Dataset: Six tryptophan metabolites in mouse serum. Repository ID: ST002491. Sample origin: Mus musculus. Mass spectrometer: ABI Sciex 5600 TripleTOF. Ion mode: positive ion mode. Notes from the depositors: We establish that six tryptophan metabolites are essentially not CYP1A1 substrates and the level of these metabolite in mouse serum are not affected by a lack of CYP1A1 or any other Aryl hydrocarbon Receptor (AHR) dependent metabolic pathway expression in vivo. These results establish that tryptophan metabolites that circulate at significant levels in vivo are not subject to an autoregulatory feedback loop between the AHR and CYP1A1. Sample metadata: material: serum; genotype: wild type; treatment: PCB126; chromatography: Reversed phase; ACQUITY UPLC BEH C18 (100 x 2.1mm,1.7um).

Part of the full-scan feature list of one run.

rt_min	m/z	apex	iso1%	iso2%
4.40	599.4337	1.9e2	-	-
4.40	81.0693	1.8e2	-	-
4.40	148.9325	1.3e2	-	-
4.40	161.0119	1.3e2	-	-
4.44	359.1317	8.8e2	-	-
4.44	141.0905	7.6e2	-	-
4.44	259.0246	6.2e2	-	-
4.44	95.0857	3.2e2	-	-
4.44	105.0687	2.0e2	-	-
4.44	368.2720	1.5e2	-	-
4.44	330.2008	9.8e1	-	-
4.48	426.1979	6.7e2	-	-
4.48	182.0785	4.3e2	-	-
4.48	305.1614	3.6e2	-	-
4.48	361.1463	3.2e2	-	-
4.52	319.1375	9.8e2	-	-
4.56	297.1350	4.1e2	-	-
4.56	261.1299	1.4e2	-	-
4.56	275.8890	8.7e1	-	-
4.60	365.0848	1.2e3	-	-
4.60	211.0942	8.5e2	19	-
4.60	401.2145	5.2e2	-	-
4.60	347.1662	5.1e2	-	-
4.60	525.3621	4.5e2	-	-
4.60	293.1959	4.2e2	-	-
4.60	393.2964	3.3e2	-	-
4.60	153.0905	3.0e2	-	-
4.60	628.4285	2.6e2	-	-
4.60	414.2680	2.5e2	-	-
4.60	225.1099	2.1e2	-	-
4.60	373.1887	2.0e2	-	-
4.60	355.1088	2.0e2	-	-
4.60	418.2481	1.9e2	-	-
4.60	171.0635	1.8e2	-	-
4.60	241.8835	1.6e2	-	-
4.60	275.1632	1.4e2	-	-
4.60	121.0642	1.3e2	-	-
4.60	324.2387	1.3e2	-	-
4.60	299.1828	1.0e2	-	-
4.63	173.0803	1.0e3	-	-
4.63	245.0997	5.2e2	-	-
4.63	299.1106	1.3e2	-	-
4.63	294.8662	1.1e2	-	-
4.67	257.9810	4.1e2	-	-
4.67	292.9908	3.1e2	-	-
4.67	134.0598	3.0e2	-	-
4.67	132.0439	2.5e2	-	-
4.67	470.3320	1.2e2	-	-
4.67	136.9262	7.7e1	-	-
4.71	390.1875	1.4e3	-	-
4.71	325.0923	5.6e2	29	-
4.71	308.9631	4.8e2	-	-
4.71	315.1438	2.0e2	-	-
4.71	233.9819	2.0e2	-	-
4.71	600.4328	1.7e2	-	-
4.71	605.3877	1.4e2	-	-
4.71	301.0784	1.0e2	-	-
4.75	313.9066	3.2e2	-	-
4.75	82.9964	3.0e2	-	-
4.75	149.0235	3.0e2	-	-
4.75	369.1961	2.4e2	-	-
4.75	231.1597	2.3e2	-	-
4.75	512.3430	2.2e2	-	-
4.75	352.2378	2.2e2	-	-
4.75	139.1121	1.9e2	-	-
4.75	531.3124	1.7e2	-	-
4.75	142.9624	1.6e2	-	-
4.75	481.3001	1.6e2	-	-
4.75	140.9896	1.5e2	-	-
4.75	73.9444	1.3e2	-	-
4.75	191.9354	1.3e2	-	-
4.75	384.2948	1.2e2	-	-
4.75	223.0963	1.1e2	-	-
4.75	221.1537	1.1e2	-	-
4.75	252.1905	8.6e1	-	-
4.75	56.9416	8.2e1	-	-
4.79	162.0548	1.4e2	-	-
4.79	575.3393	1.2e2	-	-
4.79	542.3921	1.2e2	-	-
4.79	201.0740	8.2e1	-	-
4.83	130.1587	6.3e2	-	-
4.83	274.1108	5.9e2	-	-
4.83	432.0878	3.8e2	-	-
4.83	216.1285	1.5e2	-	-
4.83	155.1068	1.5e2	-	-
4.83	56.0493	5.9e1	-	-
4.87	253.1048	8.8e2	-	-
4.87	125.0592	7.3e2	-	-
4.87	377.1456	4.5e2	-	-
4.87	254.1043	1.7e2	-	-
4.87	633.3813	7.6e1	-	-
4.91	183.0628	2.0e3	-	-
4.91	321.1661	1.2e3	-	-
4.91	348.0704	2.7e2	-	-
4.91	175.0337	1.2e2	-	-
4.91	119.0862	9.8e1	-	-
4.95	213.1102	1.5e3	-	-
4.95	426.3111	3.0e2	-	-
4.95	177.0907	2.5e2	-	-
4.95	481.1408	1.9e2	-	-
4.95	484.1192	1.5e2	-	-
4.95	223.0936	1.3e2	-	-
4.95	341.0927	1.1e2	-	-
4.95	129.0523	1.0e2	-	-
4.95	138.9728	8.5e1	-	-
4.95	125.9639	7.9e1	-	-
4.95	191.1061	7.9e1	-	-
4.99	271.1163	1.1e3	-	-
4.99	424.1723	7.8e2	-	-
4.99	467.3216	4.9e2	-	-
4.99	445.2762	4.8e2	-	-
4.99	279.1801	3.9e2	-	-
4.99	231.1225	3.7e2	-	-
4.99	114.9715	3.5e2	-	-
4.99	208.9441	3.5e2	-	-
4.99	286.1373	3.0e2	-	-
4.99	627.4332	2.8e2	-	-
4.99	385.2186	2.8e2	-	-
4.99	205.0897	2.6e2	-	-
4.99	314.1651	2.6e2	-	-
4.99	368.2699	2.6e2	-	-
4.99	221.0796	2.5e2	-	-
4.99	584.4079	2.5e2	-	-
4.99	279.0933	2.3e2	-	-
4.99	570.3891	2.2e2	-	-
4.99	263.1383	2.1e2	-	-
4.99	332.2123	2.0e2	-	-
4.99	410.2827	2.0e2	-	-
4.99	261.1321	2.0e2	-	-
4.99	302.1654	1.9e2	-	-
4.99	100.9562	1.7e2	-	-
4.99	85.9411	1.6e2	-	-
4.99	110.9595	1.5e2	-	-
4.99	245.0778	1.1e2	-	-
4.99	345.1921	1.0e2	-	-
4.99	223.9897	1.0e2	-	-
4.99	490.3086	8.7e1	-	-
4.99	165.0900	7.9e1	-	-
5.03	211.0944	1.3e3	-	-
5.03	153.0906	4.1e2	-	-
5.03	268.1523	2.0e2	-	-
5.03	193.0838	1.6e2	-	-
5.07	335.1278	1.7e3	-	-
5.07	56.9418	6.9e1	-	-
5.11	257.1000	1.9e3	-	-
5.11	217.1068	1.6e3	-	-
5.11	344.1778	1.7e2	-	-
5.11	327.1426	1.2e2	-	-
5.11	145.9539	1.1e2	-	-
5.11	235.1689	8.5e1	-	-
5.15	144.1013	4.2e2	-	-
5.15	253.1042	4.2e2	-	-
5.15	185.0786	3.9e2	-	-
5.15	195.1007	3.7e2	-	-
5.15	641.4441	3.5e2	-	-
5.15	358.1967	3.5e2	-	-
5.15	128.9697	3.3e2	-	-
5.15	156.9658	2.5e2	-	-
5.15	126.9652	2.3e2	-	-
5.15	657.4783	2.1e2	-	-
5.15	563.3768	2.0e2	-	-
5.15	125.1067	1.8e2	-	-
5.15	229.1063	1.8e2	-	-
5.15	200.0971	1.6e2	-	-
5.15	193.9259	1.6e2	-	-
5.15	207.1000	1.5e2	-	-
5.15	112.0063	1.4e2	-	-
5.15	144.9816	1.4e2	-	-
5.15	663.4267	1.3e2	-	-
5.15	520.3381	1.3e2	-	-
5.15	83.9403	1.2e2	-	-
5.15	137.0590	1.2e2	-	-
5.15	151.0362	1.1e2	-	-
5.15	115.0752	1.1e2	-	-
5.15	69.0448	1.1e2	-	-
5.15	301.0744	9.1e1	-	-
5.15	303.8850	8.5e1	-	-
5.19	459.2532	5.7e2	-	-
5.19	215.0898	1.6e2	-	-
5.19	388.2399	8.8e1	-	-
5.19	202.9984	7.5e1	-	-
5.23	363.1628	9.3e2	-	-
5.23	55.0084	2.7e2	-	-
5.23	440.3228	7.9e1	-	-
5.27	207.0633	4.4e2	-	-
5.27	245.0990	1.8e2	-	-
5.31	258.0184	1.8e3	-	-
5.31	286.0138	1.6e3	-	-
5.31	232.1547	1.3e3	-	-
5.31	95.0854	6.1e2	-	-
5.31	259.1141	2.9e2	-	-
5.31	373.1871	2.9e2	-	-
5.31	171.0989	2.5e2	-	-
5.31	584.4065	2.1e2	-	-
5.31	221.1520	1.6e2	-	-
5.31	448.2945	1.6e2	-	-
5.31	275.8902	1.5e2	-	-
5.31	821.3722	1.3e2	-	-
5.31	423.2943	1.2e2	-	-
5.31	198.0815	1.1e2	-	-
5.31	352.2401	9.7e1	-	-
5.31	496.3409	8.5e1	-	-
5.31	484.1162	8.2e1	-	-
5.35	454.3058	3.0e2	-	-
5.35	289.2025	2.2e2	-	-
5.35	89.5066	2.0e2	-	-
5.35	210.9284	2.0e2	-	-
5.35	333.1526	1.9e2	-	-
5.35	442.3364	1.7e2	-	-
5.35	158.1544	1.6e2	-	-
5.35	185.1147	1.6e2	-	-
5.35	269.1005	1.4e2	-	-
5.35	348.0738	1.2e2	-	-
5.35	172.9561	9.9e1	-	-
5.35	179.1045	8.3e1	-	-
5.35	239.2371	7.5e1	-	-
5.43	188.0738	1.4e3	-	-
5.43	299.0459	1.0e3	-	-
5.43	249.0717	3.9e2	-	-
5.43	205.1057	3.1e2	-	-
5.43	243.0555	2.8e2	-	-
5.43	111.0443	2.0e2	-	-
5.43	315.1450	1.7e2	-	-
5.43	129.0529	1.3e2	-	-
5.43	281.0980	1.2e2	-	-
5.43	327.1424	7.5e1	-	-
5.47	131.9683	1.1e2	-	-
5.47	253.1051	9.5e1	-	-
5.47	299.1829	9.0e1	-	-
5.51	319.1739	2.1e3	21	-
5.51	362.2447	4.0e2	-	-
5.51	330.1971	3.0e2	-	-
5.51	360.2093	2.5e2	-	-
5.51	570.3914	2.1e2	-	-
5.51	410.2817	1.9e2	-	-
5.51	303.8856	1.4e2	-	-
5.51	506.3370	1.3e2	-	-
5.51	231.1589	1.1e2	-	-
5.51	253.1800	1.1e2	-	-
5.51	193.0831	1.0e2	-	-
5.51	235.1631	9.9e1	-	-
5.51	140.9935	9.7e1	-	-
5.51	412.2897	9.0e1	-	-
5.51	80.0495	8.8e1	-	-
5.51	171.0644	6.9e1	-	-
5.55	241.1056	1.6e3	-	-
5.55	183.1016	1.1e3	-	-
5.55	332.2104	5.7e2	-	-
5.55	388.2222	5.7e2	-	-
5.55	641.4441	3.9e2	-	-
5.55	483.3535	3.8e2	-	-
5.55	432.2642	2.6e2	-	-
5.55	165.0891	2.4e2	-	-
5.55	137.0960	2.3e2	-	-
5.55	119.0853	2.2e2	-	-
5.55	369.1956	2.2e2	-	-
5.55	313.9056	2.2e2	-	-
5.55	454.3013	2.0e2	-	-
5.55	344.1813	1.9e2	-	-
5.55	275.1619	1.8e2	-	-
5.55	337.1301	1.6e2	-	-
5.55	214.1137	1.5e2	-	-
5.55	125.0958	1.5e2	-	-
5.55	371.3166	1.4e2	-	-
5.55	90.5069	1.3e2	-	-
5.55	156.0427	1.2e2	-	-
5.55	437.2741	1.2e2	-	-
5.55	225.0745	1.1e2	-	-
5.55	379.2398	1.1e2	-	-
5.55	187.9242	9.1e1	-	-
5.55	139.1117	7.8e1	-	-
5.59	383.1456	2.0e3	-	-
5.59	343.1383	2.0e3	-	-
5.59	194.0813	1.2e3	-	-
5.59	385.1428	8.6e2	-	-
5.59	314.1642	9.2e1	-	-
5.62	225.1114	1.7e2	-	-
5.66	99.9689	7.1e1	-	-
5.70	151.0752	1.9e3	-	-
5.70	225.0454	8.1e2	-	-
5.70	243.1212	8.0e2	19	-
5.70	285.2804	1.9e2	-	-
5.70	299.1111	1.8e2	-	-
5.70	418.2498	1.2e2	-	-
5.70	223.0948	1.1e2	-	-
5.70	56.0491	9.0e1	-	-
5.70	161.0973	7.5e1	-	-
5.74	416.2288	9.2e2	-	-
5.74	628.4335	2.2e2	-	-
5.74	415.2316	2.0e2	-	-
5.74	98.9609	1.9e2	-	-
5.74	378.1704	1.7e2	-	-
5.74	487.2896	1.6e2	-	-
5.74	352.2385	1.5e2	-	-
5.74	468.3279	1.4e2	-	-
5.74	82.0136	1.2e2	-	-
5.74	108.9602	1.1e2	-	-
5.74	446.2792	7.5e1	-	-
5.74	347.2448	7.2e1	-	-
5.78	271.1161	1.4e3	-	-
5.78	392.2909	1.8e2	-	-
5.78	137.0591	1.6e2	-	-
5.78	229.1016	1.6e2	-	-
5.78	338.2229	1.3e2	-	-
5.78	281.1027	1.2e2	-	-
5.78	177.9492	7.1e1	-	-
5.82	289.1630	2.1e3	16	-
5.82	303.1430	1.3e3	-	-
5.82	267.1808	2.4e2	-	-
5.82	315.1416	1.4e2	-	-
5.86	196.0946	4.9e2	-	-
5.86	495.3189	1.0e2	-	-
5.90	153.0907	1.5e3	-	-
5.90	433.1144	1.4e3	-	-
5.90	316.0618	1.1e3	-	-
5.90	771.2948	6.5e2	-	-
5.90	445.2418	2.1e2	-	-
5.94	329.1599	5.3e2	-	-
5.94	55.9341	3.1e2	-	-
5.94	272.1554	2.9e2	-	-
5.94	258.8868	1.6e2	-	-
5.98	227.0892	1.8e3	-	-
5.98	283.1159	6.3e2	-	-
5.98	265.1048	1.5e2	-	-
6.02	267.1206	6.7e2	-	-
6.02	307.1140	4.3e2	-	-
6.02	287.1443	3.7e2	-	-
6.02	145.9294	3.7e2	-	-
6.02	459.2572	3.6e2	-	-
6.02	771.7945	3.4e2	-	-
6.02	236.9397	2.8e2	-	-
6.02	115.9629	2.6e2	-	-
6.02	279.1804	2.3e2	-	-
6.06	315.1781	1.9e3	-	-
6.06	140.0676	1.2e3	-	-
6.06	122.9635	9.9e2	-	-
6.06	387.2342	8.8e2	-	-
6.06	239.0892	6.9e2	-	-
6.06	337.2216	6.2e2	-	-
6.06	542.3927	5.2e2	-	-
6.06	167.1055	5.1e2	-	-
6.06	84.9593	4.6e2	-	-
6.06	83.9963	4.1e2	-	-
6.06	184.9846	3.0e2	-	-
6.14	499.2899	5.0e2	-	-
6.14	214.1143	2.0e2	-	-
6.14	98.9837	1.4e2	-	-
6.22	183.1019	1.5e3	-	-
6.22	181.0843	3.1e2	-	-
6.26	319.1372	1.1e3	-	-
6.26	341.1209	7.9e2	-	-
6.26	707.4123	4.2e2	-	-
6.26	216.1259	3.5e2	-	-
6.26	413.2677	3.3e2	-	-
6.26	126.9651	2.4e2	-	-
6.26	169.0854	2.3e2	-	-
6.26	258.1388	2.0e2	-	-
6.30	333.1887	1.9e3	-	-
6.30	343.1732	6.3e2	-	-
6.30	311.2076	5.2e2	-	-
6.30	182.9627	4.4e2	-	-
6.30	372.1026	3.7e2	-	-
6.30	351.2377	3.7e2	-	-
6.30	72.9369	3.6e2	-	-
6.30	259.1511	3.4e2	-	-
6.30	410.2791	3.4e2	-	-
6.30	269.0990	3.3e2	-	-
6.30	387.1995	3.3e2	-	-
6.30	124.0860	2.8e2	-	-
6.30	390.2525	2.6e2	-	-
6.30	210.9314	2.2e2	-	-
6.30	553.3572	2.2e2	-	-
6.30	421.2065	1.9e2	-	-
6.30	80.0501	1.7e2	-	-
6.30	305.1570	1.5e2	-	-
6.30	143.1073	1.4e2	-	-
6.30	79.0208	1.3e2	-	-
6.30	69.0118	1.3e2	-	-
6.30	153.0905	1.3e2	-	-
6.30	171.0996	1.0e2	-	-
6.30	125.9631	1.0e2	-	-
6.34	255.1200	1.4e3	-	-
6.34	112.9555	1.1e3	-	-
6.34	347.1702	7.1e2	-	-
6.34	467.3219	6.1e2	-	-
6.34	308.0873	3.4e2	-	-
6.34	68.9932	3.2e2	-	-
6.34	159.9636	3.1e2	-	-
6.34	156.9658	2.6e2	-	-
6.34	130.1590	2.5e2	-	-
6.34	591.3716	2.1e2	-	-
6.34	258.8858	2.1e2	-	-
6.34	355.0722	2.0e2	-	-
6.34	445.2451	2.0e2	-	-
6.34	171.0636	1.8e2	-	-
6.34	244.1239	1.8e2	-	-
6.34	108.0806	1.5e2	-	-
6.34	187.9231	1.4e2	-	-
6.34	56.9646	1.4e2	-	-
6.34	84.9945	1.1e2	-	-
